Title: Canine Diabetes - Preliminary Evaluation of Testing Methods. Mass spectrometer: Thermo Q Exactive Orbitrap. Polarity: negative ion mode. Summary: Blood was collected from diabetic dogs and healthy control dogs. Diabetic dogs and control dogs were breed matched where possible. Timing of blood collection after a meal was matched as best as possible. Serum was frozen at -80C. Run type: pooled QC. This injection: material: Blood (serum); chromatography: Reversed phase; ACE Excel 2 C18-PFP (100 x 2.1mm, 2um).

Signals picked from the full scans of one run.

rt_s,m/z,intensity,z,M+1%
63,144.0302,7.0e5,1,5
63,126.0197,2.6e5,-,-
63,102.9566,1.6e5,-,-
63,92.9276,1.0e5,-,-
63,264.9654,3.5e5,-,-
63,163.0612,1.9e5,-,-
64,115.0036,5.9e5,1,5
64,190.9283,1.4e5,-,-
64,244.9919,1.3e5,-,-
64,116.0352,9.8e4,-,-
64,188.9126,1.0e5,-,-
64,88.0036,1.9e5,-,-
64,202.9416,1.2e5,-,-
64,298.9163,9.6e4,-,-
65,232.9031,1.2e5,-,-
65,262.9359,2.0e5,-,-
65,173.0566,4.1e5,-,-
65,146.9611,1.6e5,-,-
65,312.9416,1.1e5,-,-
66,306.9255,5.0e5,-,-
66,124.9914,4.5e5,-,-
66,156.9753,3.9e5,-,-
66,218.9459,2.6e5,-,-
66,222.0077,2.3e5,1,7
66,172.9402,1.3e5,-,-
66,173.0261,1.3e5,-,-
66,160.0251,5.0e5,1,7
66,134.9939,2.3e5,-,-
66,417.0823,2.1e5,1,18
66,163.0248,7.2e5,1,7
66,173.0090,1.9e5,-,-
66,164.9273,1.7e5,-,-
66,291.2102,1.2e5,-,-
66,222.9349,1.9e5,-,-
66,441.0075,1.1e5,-,-
66,157.0254,1.8e5,-,-
66,351.0135,1.5e5,-,-
66,89.0751,1.1e5,-,-
67,262.0022,1.8e5,-,-
67,246.0297,1.8e5,-,-
67,97.0040,9.6e4,-,-
67,88.8993,9.6e4,-,-
67,160.0614,2.4e5,-,-
67,330.0341,9.9e4,1,18
67,168.9812,5.0e5,-,-
67,186.9649,1.1e5,-,-
67,204.9799,1.1e5,-,-
67,148.9545,4.0e5,-,-
67,221.9402,3.2e5,-,-
67,117.9863,2.1e5,-,-
67,132.9950,1.7e5,-,-
67,266.9457,1.3e5,-,-
67,152.9861,1.1e5,-,-
67,190.0355,9.8e4,-,-
67,180.9735,1.4e5,-,-
67,273.0726,1.2e5,-,-
67,210.9722,1.1e5,-,-
67,367.0102,1.0e5,-,-
68,250.9867,1.8e5,-,-
68,89.0098,1.6e5,-,-
68,407.0753,1.3e5,-,-
68,193.0170,1.5e5,-,-
68,187.0223,1.2e5,-,-
69,225.0442,1.8e5,-,-
69,115.0148,1.3e5,-,-
69,159.0047,2.2e5,-,-
69,643.1027,1.1e5,-,-
69,659.0729,1.0e5,-,-
69,411.0318,1.5e5,-,-
69,169.0618,1.0e5,-,-
69,273.0728,9.9e4,-,-
69,115.0400,2.0e5,-,-
70,419.0253,4.0e5,-,-
70,155.0098,3.1e5,-,-
70,584.1773,1.2e5,1,17
70,298.9536,1.2e5,-,-
70,235.0384,2.1e5,-,-
70,148.0251,1.7e5,-,-
70,86.0244,1.3e5,-,-
70,220.9758,4.7e5,-,-
70,621.1211,4.0e5,-,-
70,111.0198,1.7e5,-,-
70,583.1736,5.3e5,-,-
70,161.0090,2.6e5,-,-
70,445.5803,2.1e5,-,-
71,203.1037,2.8e5,-,-
71,158.1058,1.5e5,-,-
71,100.9877,3.4e5,-,-
71,74.0240,2.8e5,-,-
71,88.6180,9.6e4,-,-
71,91.0305,2.3e5,-,-
71,278.1247,9.7e4,-,-
72,98.0244,1.7e5,-,-
72,84.0086,1.5e5,-,-
72,90.9919,6.9e5,-,-
72,224.0235,3.9e5,-,-
72,189.0462,2.2e5,-,-
72,346.0045,1.9e5,-,-
72,228.0485,1.7e5,-,-
72,221.0122,4.9e5,-,-
72,245.0276,2.7e5,-,-
72,103.0145,1.5e5,-,-
73,202.0414,4.8e5,-,-
73,92.0316,3.1e5,-,-
73,128.0353,2.8e5,-,-
73,161.0454,2.3e5,-,-
73,83.0245,2.2e5,-,-
73,115.0035,4.4e5,-,-
73,221.0300,3.4e5,-,-
73,203.0140,3.2e5,-,-
73,188.9490,2.6e5,-,-
73,89.4312,1.2e5,-,-
73,146.0823,7.2e5,-,-
73,125.0012,5.6e5,-,-
73,144.0301,3.5e5,-,-
73,232.9749,3.4e5,-,-
73,425.0338,3.0e5,-,-
73,197.0679,2.8e5,-,-
73,264.9654,7.8e5,-,-
73,103.0036,7.7e5,-,-
73,126.9980,2.9e5,-,-
73,175.0246,2.2e5,-,-
73,209.0302,2.1e5,-,-
73,188.0201,2.0e5,-,-
73,207.0140,1.2e5,-,-
73,350.9518,9.8e4,-,-
73,289.0172,9.8e4,-,-
73,244.9911,4.2e5,-,-
73,116.0716,3.2e5,-,-
73,115.0206,2.8e5,-,-
73,351.9966,2.7e5,-,-
73,88.6199,9.7e4,-,-
74,96.9690,6.2e5,-,-
74,189.0336,5.8e5,-,-
74,307.0344,5.6e5,-,-
74,278.1243,5.3e5,-,-
74,119.0350,3.7e5,-,-
74,235.0458,2.1e5,-,-
74,217.0828,2.0e5,-,-
74,173.0928,1.6e5,-,-
74,178.9940,3.3e5,-,-
74,217.0117,2.5e5,-,-
74,306.9980,2.5e5,-,-
74,154.0621,1.7e5,-,-
74,188.0927,1.5e5,-,-
74,231.0313,1.5e5,-,-
74,368.1195,1.5e5,-,-
74,146.9829,6.6e5,-,-
74,262.9719,4.0e5,-,-
74,173.0090,3.0e5,-,-
74,242.0782,1.2e5,-,-
74,72.9925,6.3e5,-,-
74,129.0168,4.1e5,-,-
74,436.1932,1.5e5,-,-
74,269.0255,1.5e5,-,-
74,234.1343,1.5e5,-,-
74,208.9736,1.1e5,-,-
74,330.9956,1.0e5,-,-
74,92.0066,1.9e5,-,-
74,232.9388,1.9e5,-,-
74,93.0075,1.0e5,-,-
74,145.0141,4.5e5,-,-
74,147.0298,3.3e5,-,-
74,324.0933,1.6e5,-,-
74,163.0611,1.5e5,-,-
74,134.8654,1.4e5,-,-
75,306.9615,1.9e5,-,-
75,82.9714,1.0e5,-,-
75,169.0618,1.6e5,-,-
75,334.0122,1.2e5,-,-
75,113.9889,1.1e5,-,-
75,187.1086,4.1e5,1,11
75,114.0196,1.4e5,-,-
75,83.0246,2.0e5,-,-
75,130.0146,1.6e5,-,-
75,165.0225,1.2e5,-,-
76,353.0105,7.6e5,-,-
76,218.9821,5.0e5,-,-
76,174.0407,1.6e5,-,-
76,209.0665,1.6e5,-,-
76,231.0680,1.8e5,-,-
76,222.9356,1.3e5,-,-
76,118.0145,1.3e5,-,-
76,277.0675,1.1e5,-,-
77,88.9664,1.9e5,-,-
77,277.1040,1.0e5,-,-
77,146.0281,4.9e5,-,-
77,254.9815,7.8e5,1,9
77,231.0985,9.7e4,-,-
77,206.0669,1.8e5,-,-
77,88.8992,1.1e5,-,-
78,100.9878,1.6e5,-,-
78,354.0136,1.3e5,-,-
78,335.0128,9.9e4,-,-
78,146.0459,3.1e5,1,7
79,298.9166,3.1e5,-,-
79,370.0073,2.0e5,-,-
79,307.0783,1.1e5,-,-
80,368.0115,1.2e5,-,-
80,257.8191,1.0e5,-,-
